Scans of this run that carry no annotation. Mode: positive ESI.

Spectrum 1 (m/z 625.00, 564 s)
s (30-100%):
401.288 / 394.330 / 365.137 / 357.264 / 357.148 / 324.328 / 321.242 / 319.226 / 279.095 / 201.047 / 100.077 / 98.961 / 84.960
m (5-30%):
301.076

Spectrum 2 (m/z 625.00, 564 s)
s (30-100%):
401.288 / 394.331 / 321.241 / 319.226 / 279.095 / 201.047 / 100.076 / 98.963 / 84.960
m (5-30%):
365.135 / 357.264 / 357.147 / 324.328 / 301.077

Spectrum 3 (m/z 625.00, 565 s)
s (30-100%):
401.288 / 394.331 / 319.226 / 279.094 / 201.047 / 84.961
m (5-30%):
402.293 / 357.149 / 324.328 / 321.241 / 301.076 / 124.087 / 100.075 / 98.961

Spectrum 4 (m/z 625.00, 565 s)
s (30-100%):
401.288 / 394.330 / 319.226 / 279.094 / 201.047 / 84.960
m (5-30%):
402.293 / 357.147 / 324.328 / 321.241 / 301.076 / 124.087 / 100.077 / 98.962

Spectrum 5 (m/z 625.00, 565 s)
s (30-100%):
401.287 / 394.330 / 279.094 / 201.047 / 84.960
m (5-30%):
402.293 / 395.336 / 357.148 / 321.240 / 319.226 / 301.077 / 124.088 / 100.076 / 98.962

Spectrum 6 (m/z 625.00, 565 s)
s (30-100%):
401.288 / 394.331 / 279.095 / 201.047 / 84.960
m (5-30%):
402.293 / 395.334 / 321.241 / 319.225 / 301.077 / 280.098 / 124.088 / 100.077 / 98.963

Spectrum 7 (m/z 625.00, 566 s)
s (30-100%):
401.288 / 394.330 / 319.226 / 279.094 / 201.047 / 84.960
m (5-30%):
402.293 / 321.240 / 301.077 / 280.099 / 229.143 / 124.087 / 100.077 / 98.962

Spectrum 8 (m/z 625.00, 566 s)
s (30-100%):
401.288 / 319.226 / 279.094 / 201.047 / 84.960
m (5-30%):
402.291 / 394.332 / 321.242 / 301.075 / 124.088 / 100.957 / 100.076 / 98.962 / 91.054

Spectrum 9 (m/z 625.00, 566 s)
s (30-100%):
401.289 / 321.242 / 319.226 / 279.095 / 201.048 / 100.076 / 98.962 / 84.960
m (5-30%):
445.315 / 402.293 / 394.331 / 337.235 / 301.075 / 124.087

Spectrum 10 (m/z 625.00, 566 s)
s (30-100%):
445.315 / 401.288 / 321.242 / 319.225 / 279.094 / 201.047 / 100.076 / 98.962 / 84.960
m (5-30%):
394.330 / 365.138 / 301.076 / 124.087 / 98.985

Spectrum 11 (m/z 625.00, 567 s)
s (30-100%):
445.315 / 401.289 / 321.241 / 319.225 / 279.094 / 201.047 / 100.077 / 98.962 / 84.960
m (5-30%):
446.315 / 365.136 / 301.077 / 229.142 / 124.087

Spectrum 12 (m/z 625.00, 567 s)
s (30-100%):
445.314 / 319.225 / 279.094 / 201.047 / 84.960
m (5-30%):
446.316 / 401.288 / 365.137 / 321.241 / 301.075 / 229.144 / 124.088 / 100.077 / 98.962

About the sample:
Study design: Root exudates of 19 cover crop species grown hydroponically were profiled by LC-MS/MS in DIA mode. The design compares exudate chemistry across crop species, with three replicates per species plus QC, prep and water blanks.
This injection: run type: blank; method: UPLC T3 column, positive mode, Q-TOF DIA
Study: CoverCrop RootExudates LCMS/MS DIA
Tags: cover crops, root exudates
Accession: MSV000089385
